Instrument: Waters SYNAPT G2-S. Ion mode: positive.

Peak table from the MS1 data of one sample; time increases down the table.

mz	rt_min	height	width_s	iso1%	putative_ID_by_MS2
495.1232	8.98	2.0e5	16	20
176.1285	8.98	6.3e4	16	-
297.1441	8.98	5.4e4	12	-
185.0975	8.98	4.2e4	16	-
535.0880	8.98	2.0e4	12	-
229.0876	8.98	1.8e4	16	-
436.0498	8.98	1.7e4	16	-
392.0606	8.98	1.0e4	16	-
203.1391	9.06	1.0e5	21	10
245.1606	9.06	1.9e4	17	-
369.2488	9.06	1.7e4	43	19
160.0972	9.12	1.2e5	17	-	C7H14NO3+
100.0763	9.12	1.7e4	17	-
758.2194	9.12	1.3e4	30	72
306.0070	9.12	1.2e4	22	-
832.2377	9.12	1.1e4	30	75
270.0642	9.21	2.4e5	14	-	C8H16NO7S+
252.0537	9.21	1.4e5	14	-
204.0327	9.21	2.5e4	14	-
283.0621	9.21	2.0e4	22	11
126.0225	9.21	1.9e4	17	-
138.0222	9.21	1.7e4	17	-
290.0092	9.27	7.6e4	14	-
308.0198	9.27	2.6e4	26	-
510.1936	9.27	2.1e4	14	-
273.9545	9.27	1.9e4	14	-
201.9336	9.27	1.8e4	17	-
272.9771	9.41	1.3e5	12	-
363.9861	9.47	4.5e5	12	8
243.9444	9.47	9.3e4	12	-
245.9420	9.47	1.3e4	25	-
469.0960	9.56	1.7e5	14	17
195.9774	9.56	7.7e4	12	-
507.0515	9.56	5.3e4	22	18
165.9672	9.62	3.6e5	12	-
361.9203	9.62	4.9e4	12	-
263.9436	9.62	4.4e4	12	-
167.9654	9.62	4.2e4	12	-
401.8551	9.62	2.2e4	12	-
176.8758	9.70	1.2e6	30	1
136.9407	9.70	1.3e5	26	-
234.9172	9.70	7.9e4	22	-
372.8287	9.70	4.0e4	26	-
528.8475	9.70	3.2e4	17	-
557.8744	9.70	2.8e4	21	-
470.8053	9.70	2.3e4	26	-
430.8710	9.70	2.1e4	17	-
138.9387	9.70	1.7e4	26	-
806.6686	9.70	1.7e4	22	-
626.8280	9.70	1.6e4	17	-
530.8460	9.70	1.5e4	17	-
459.8968	9.70	1.4e4	12	-
499.8317	9.70	1.4e4	12	-
668.7588	9.70	1.4e4	26	28
374.8272	9.70	1.3e4	26	-
290.8834	9.70	1.3e4	26	-
180.8719	9.70	1.2e4	33	-
766.7340	9.70	1.1e4	17	35
486.8372	9.70	1.1e4	17	-
472.8042	9.70	1.0e4	26	-
624.7496	9.70	9.5e3	26	-
697.7843	9.70	9.5e3	12	-
200.0685	9.76	4.1e4	12	-
412.7637	9.76	2.1e4	33	-
314.7871	9.76	2.1e4	38	-
804.6717	9.76	2.0e4	26	-
510.7403	9.76	1.6e4	30	-
608.7172	9.76	1.5e4	26	-
330.8182	9.76	1.4e4	33	-
706.6945	9.76	1.3e4	26	-
414.7621	9.76	9.7e3	33	-
428.7948	9.76	9.7e3	33	-
162.1130	9.85	5.5e5	16	7	C7H16NO3+
103.0395	9.85	4.0e4	21	-
132.0770	9.85	1.7e4	12	-
452.6985	9.85	1.7e4	16	-
370.7533	9.85	1.3e4	42	-
102.0919	9.85	1.1e4	21	-
302.1597	9.91	3.0e4	12	-
447.0241	9.97	4.8e4	24	-
333.0858	9.97	3.9e4	12	-
371.0418	9.97	2.3e4	17	-
204.0439	9.97	1.1e4	12	-
304.1753	10.19	4.7e5	12	-
136.0622	10.19	1.3e5	14	5
130.0504	10.19	9.5e4	14	-
348.0698	10.19	6.8e4	17	-
385.1283	10.25	2.8e5	14	-	C14H21N6O5S+
110.0719	10.25	1.6e5	25	5
423.0841	10.25	1.2e5	14	-
422.1051	10.25	8.4e4	17	13
229.1185	10.25	2.5e4	12	-
557.2203	10.25	2.0e4	17	-
229.1545	10.25	1.2e4	17	-
304.1982	10.25	1.0e4	17	-
588.1897	10.34	3.5e5	12	25
334.1860	10.34	3.0e5	17	-
156.0772	10.34	7.8e4	25	-
360.2063	10.34	4.7e4	25	-
276.1450	10.34	4.4e4	16	-
189.0872	10.34	2.9e4	12	-
236.0794	10.34	2.2e4	16	-
333.0697	10.34	1.5e4	30	-
678.2883	10.34	1.2e4	25	-
231.9885	10.34	1.1e4	16	-
248.1129	10.40	3.0e5	12	-
273.1079	10.40	1.5e5	21	11
291.1185	10.40	9.6e4	16	12
225.0871	10.40	8.2e4	21	10
208.0606	10.40	5.4e4	16	9
328.0904	10.40	3.7e4	12	-
296.0657	10.40	2.9e4	12	-
252.0727	10.40	2.4e4	12	-
385.0404	10.40	1.7e4	21	-
555.2332	10.40	1.7e4	16	-
274.1869	10.40	1.6e4	17	-
238.0712	10.40	1.5e4	16	-
329.0746	10.40	1.5e4	16	-
256.0815	10.40	1.4e4	16	-
146.1182	10.46	2.9e5	16	-
332.1701	10.46	2.1e5	16	-
347.0848	10.46	1.3e5	16	13
309.1289	10.46	5.0e4	16	14
147.0769	10.46	2.5e4	16	-
550.1256	10.46	1.1e4	12	-
290.1598	10.54	1.5e6	17	-
288.1439	10.54	1.0e5	26	-
350.0843	10.54	5.7e4	21	14
288.2280	10.54	2.5e4	14	-
270.0640	10.60	4.3e4	17	-
526.0384	10.60	2.1e4	14	-
488.0822	10.60	1.9e4	14	-
252.0535	10.60	1.9e4	17	-
450.1268	10.60	9.7e3	21	-
276.1440	10.69	1.8e6	17	-
160.1338	10.69	8.0e5	17	-
262.1284	10.69	1.4e5	12	-
334.1858	10.69	1.3e5	14	-
101.0603	10.69	7.6e4	17	-
296.0659	10.75	7.0e5	17	7
236.9927	10.75	1.1e5	26	-
560.0777	10.75	4.9e4	12	-
376.1969	10.75	1.6e4	35	-
258.1103	10.83	4.5e6	16	8	C8H21NO6P+
104.1076	10.83	2.4e6	16	4
348.0700	10.83	3.5e5	16	-
184.0736	10.83	2.5e5	16	-	C5H15NO4P+
125.0004	10.83	4.0e4	16	-
240.0994	10.83	2.5e4	16	-
306.1544	10.89	7.0e5	12	-
381.0788	10.89	3.0e5	35	12
442.9644	10.89	1.4e5	26	-
324.1285	10.89	5.8e4	17	-
138.0553	10.89	4.2e4	17	-
342.1386	10.89	3.9e4	12	-
162.0763	10.89	3.8e4	17	-
145.0498	10.89	3.5e4	17	-
144.0660	10.89	3.3e4	17	-
320.1698	10.89	1.7e4	16	-
325.1126	10.89	1.6e4	17	-
186.0765	10.89	1.5e4	17	-
127.0393	10.89	1.5e4	17	-
204.0866	10.89	1.5e4	17	-
428.0357	10.89	1.3e4	17	-
126.0553	10.89	1.1e4	17	-
292.1025	10.95	1.4e5	12	-	C11H18NO8+
357.2128	10.95	5.4e4	21	18
369.2127	10.95	5.4e4	16	22
274.0919	10.95	4.9e4	16	-
291.1187	10.95	3.6e4	16	-
226.0710	10.95	3.5e4	12	-
208.0606	10.95	3.2e4	16	-
318.1298	10.95	1.9e4	16	-
246.0968	10.95	1.2e4	12	-
130.0501	10.95	1.2e4	16	-
256.0817	10.95	1.1e4	12	-
238.0710	10.95	1.0e4	12	-
238.1185	10.95	9.9e3	16	-
345.1265	11.04	4.2e4	14	-
189.1599	11.04	3.4e4	21	12
261.1444	11.10	2.5e6	17	-	C11H21N2O5+
365.1052	11.10	1.2e6	17	11
348.0701	11.10	6.4e5	12	10
136.0623	11.10	2.8e5	12	-
280.0919	11.10	5.4e4	26	9
405.1473	11.10	3.7e4	12	-
221.0186	11.10	2.4e4	26	-
550.1260	11.10	2.2e4	26	-
331.1108	11.10	1.1e4	35	-
370.0517	11.18	5.2e5	12	-	C10H14N5NaO7P+
392.0336	11.18	4.8e5	12	-
615.1740	11.18	3.5e4	25	27
631.1480	11.18	2.9e4	21	26
250.0934	11.18	1.5e4	12	-
234.0973	11.18	9.9e3	25	-
365.1281	11.18	9.8e3	35	-
198.9746	11.24	3.1e5	12	-
164.9303	11.24	1.9e5	12	-
186.9122	11.24	8.4e4	17	-
426.9906	11.24	6.8e4	17	10
260.1716	11.24	3.1e4	17	-
104.9928	11.24	2.6e4	21	-
124.9379	11.24	1.6e4	26	-
369.0067	11.33	1.7e5	16	-
128.9541	11.33	1.5e5	21	-
347.0248	11.33	1.5e5	16	-
316.9206	11.33	3.2e4	21	-
274.9101	11.33	2.3e4	21	-
234.9176	11.33	1.8e4	21	-
408.1467	11.33	1.5e4	16	-
292.9596	11.33	1.2e4	16	-
353.0926	11.33	1.2e4	16	-
356.9128	11.33	9.7e3	16	-
379.0842	11.39	4.0e4	21	-
340.8818	11.39	1.9e4	16	-
305.0839	11.39	1.6e4	35	12
274.9902	11.45	1.2e5	16	-
256.9797	11.45	1.0e5	16	-
142.9485	11.45	6.9e4	16	-
493.1628	11.45	2.8e4	16	-
401.2133	11.45	2.6e4	16	-
206.9407	11.45	1.5e4	21	-
346.0406	11.53	6.7e4	35	-
550.1263	11.53	1.4e4	17	-
120.9665	11.53	1.3e4	17	-
234.9978	11.60	4.0e4	14	-
191.0768	11.60	1.3e4	26	-
354.1389	11.60	1.1e4	26	-
380.0945	11.68	1.9e5	17	-
244.0789	11.68	4.4e4	17	10
484.2755	11.68	2.7e4	30	30
382.0942	11.68	1.5e4	17	-
242.6416	11.68	1.0e4	26	-
364.1210	11.74	7.6e5	21	-	C12H23NNaO10+
428.0360	11.74	5.7e5	14	11
450.0177	11.74	2.1e5	14	-
136.0622	11.74	1.0e5	17	5
130.0867	11.74	2.7e4	26	7
324.0455	11.74	1.6e4	22	-
250.0932	11.74	1.3e4	14	-
324.1288	11.82	7.7e5	13	11	C12H22NO9+
342.1394	11.82	7.3e5	13	11	C12H24NO10+
306.1183	11.82	5.4e5	13	-
162.0765	11.82	1.7e5	13	-
180.0870	11.82	1.1e5	18	-
222.0973	11.82	8.8e4	18	-
145.0498	11.82	2.1e4	18	-
684.1995	11.82	1.5e4	51	41
247.0947	11.82	9.7e3	18	-
489.1139	11.89	4.9e5	13	-	Citicoline, C14H26N4O11P2 [M+H]+
288.1077	11.89	2.6e5	13	-	C12H18NO7+
144.0660	11.89	8.6e4	18	-
283.0189	11.89	7.7e4	13	-
204.0868	11.89	5.8e4	18	-
457.1678	11.89	5.6e4	13	-
156.0661	11.89	4.7e4	21	-
184.0736	11.89	3.9e4	18	-
112.0510	11.89	3.9e4	26	-
126.0554	11.89	2.4e4	18	-
186.0763	11.89	1.9e4	18	-
127.0393	11.89	1.5e4	21	-
138.0553	11.89	1.5e4	18	-
426.9904	11.89	1.4e4	21	-
291.1185	11.89	1.2e4	43	-
292.1026	11.89	1.2e4	21	-
208.0605	11.89	1.1e4	30	-
664.1709	11.95	2.7e6	13	-
826.2229	11.95	8.4e4	13	-
349.0699	11.95	6.5e4	21	-
130.0503	11.95	4.0e4	16	-
702.1263	11.95	3.1e4	13	-
273.1080	11.95	1.7e4	35	-
225.0869	11.95	1.3e4	30	-
274.0919	11.95	9.5e3	30	-
277.1026	12.04	5.7e4	18	-
148.0610	12.04	1.7e4	18	-
808.2118	12.04	1.6e4	13	-
258.1099	12.04	1.2e4	55	-
422.2239	12.10	6.0e4	25	20
239.1503	12.18	6.0e4	18	-
812.4038	12.18	2.6e4	23	-
450.0178	12.18	2.0e4	21	-
745.1990	12.18	1.6e4	14	-
685.1804	12.18	1.6e4	18	-
428.0361	12.24	4.6e5	21	11
508.0018	12.24	2.9e5	13	-
566.1938	12.24	1.7e5	13	-
304.1610	12.24	1.0e5	21	-
283.0185	12.24	3.4e4	18	-
465.9915	12.24	1.1e4	18	-
664.7834	12.33	2.7e4	34	68
633.2331	12.33	2.5e4	21	26
321.1655	12.33	9.7e3	13	-
556.1367	12.39	2.1e5	21	-
427.0946	12.39	5.4e4	26	-
272.1713	12.39	1.2e4	43	-
775.2103	12.45	8.0e5	13	29
757.1996	12.45	9.8e4	13	-
348.0700	12.45	9.1e4	16	12
379.1034	12.45	5.3e4	13	-
346.0883	12.45	4.4e4	25	-
370.0981	12.45	3.9e4	13	-
797.1927	12.45	2.9e4	13	35
848.3991	12.45	2.6e4	25	26
813.1657	12.45	2.5e4	30	32
789.3877	12.45	2.1e4	16	-
613.1586	12.54	7.6e6	13	34
484.1157	12.54	1.8e6	13	17
355.0739	12.54	8.0e5	13	12
538.1262	12.54	2.8e5	13	-	C18H28N5O10S2+
595.1474	12.54	2.4e5	13	-
651.1134	12.54	2.1e5	18	22
409.0839	12.54	2.0e5	13	-
130.0504	12.54	1.8e5	13	-
635.1396	12.54	1.7e5	13	23
307.0827	12.54	1.7e5	13	-
231.0435	12.54	1.6e5	13	-
308.0890	12.54	8.2e4	13	-
298.5696	12.54	6.0e4	13	-
275.5669	12.54	5.0e4	13	-
550.1260	12.54	4.6e4	18	-
243.0434	12.54	3.3e4	13	-
177.0330	12.54	2.7e4	13	-
421.0842	12.54	2.4e4	13	-
179.0487	12.54	2.3e4	13	-
543.1310	12.60	1.1e6	18	18
527.1571	12.60	1.1e6	18	18
486.1805	12.60	3.5e4	14	-
504.1909	12.60	3.0e4	14	-
194.0579	12.60	2.2e4	18	-
542.1466	12.60	1.9e4	21	-
526.1727	12.60	1.8e4	21	-
325.1124	12.60	1.6e4	14	-
246.0969	12.60	1.5e4	21	-
145.0500	12.60	9.8e3	14	-
508.0016	12.68	4.8e4	21	-
180.0879	12.68	2.6e4	12	-
466.2128	12.74	2.7e4	12	-
232.0369	12.83	3.4e4	12	-
329.1926	12.89	3.2e4	26	-
431.2349	12.89	1.3e4	17	-
184.0736	12.95	3.4e6	12	5
367.1389	12.95	8.7e5	12	-
125.0003	12.95	2.0e5	12	-
104.1075	12.95	2.0e5	12	-
262.0504	13.03	4.1e4	17	-
222.0291	13.03	2.6e4	17	-
250.0932	13.10	2.5e4	17	-
399.1436	13.10	1.3e4	12	-
295.1495	13.18	3.2e4	30	13
259.1286	13.18	1.6e4	39	-
277.1390	13.18	1.6e4	22	-
542.1463	13.33	8.5e4	16	-
504.1907	13.33	3.5e4	16	-
526.1725	13.33	3.0e4	16	-
704.1981	13.74	3.2e4	18	-
802.0580	13.74	1.3e4	21	-
688.2243	13.74	1.3e4	25	-
842.0551	13.74	9.5e3	39	-
666.2428	13.83	3.6e4	16	-
847.5569	13.83	1.7e4	21	-
847.6544	13.83	1.4e4	16	-
239.1136	13.83	1.3e4	56	-
847.6038	13.83	1.3e4	16	-
847.4110	13.83	1.2e4	21	-
807.3822	13.83	1.1e4	47	45
847.7114	13.83	1.1e4	21	-
847.5018	13.83	1.1e4	12	-
807.2474	13.83	1.0e4	26	-
705.1829	13.89	5.4e5	17	23
689.2089	13.89	3.0e5	17	23
839.3530	13.89	5.4e4	17	-
839.4025	13.89	5.1e4	30	20
839.5045	13.89	5.0e4	26	-
799.4790	13.89	4.8e4	17	-
763.1847	13.89	4.7e4	12	-
839.4541	13.89	4.4e4	12	-
839.5537	13.89	4.3e4	12	26
799.4318	13.89	4.1e4	12	-
763.3211	13.89	4.1e4	12	-
799.6198	13.89	4.0e4	17	19
763.2755	13.89	3.8e4	12	-
763.1389	13.89	3.7e4	16	-
839.6054	13.89	3.5e4	26	-
799.3872	13.89	3.5e4	12	23
799.3342	13.89	3.1e4	12	104
763.3683	13.89	2.8e4	17	-
839.2521	13.89	2.8e4	17	-
763.0906	13.89	2.7e4	16	-
839.6562	13.89	2.6e4	16	26
730.0911	13.89	2.6e4	12	-
799.7206	13.89	2.5e4	21	-
730.0465	13.89	2.3e4	12	-
729.9590	13.89	2.2e4	12	-
730.1334	13.89	2.2e4	25	-
730.0024	13.89	2.2e4	12	-
730.1758	13.89	2.1e4	12	-
839.2011	13.89	2.1e4	12	-
763.4157	13.89	2.1e4	16	-
730.2259	13.89	2.0e4	35	-
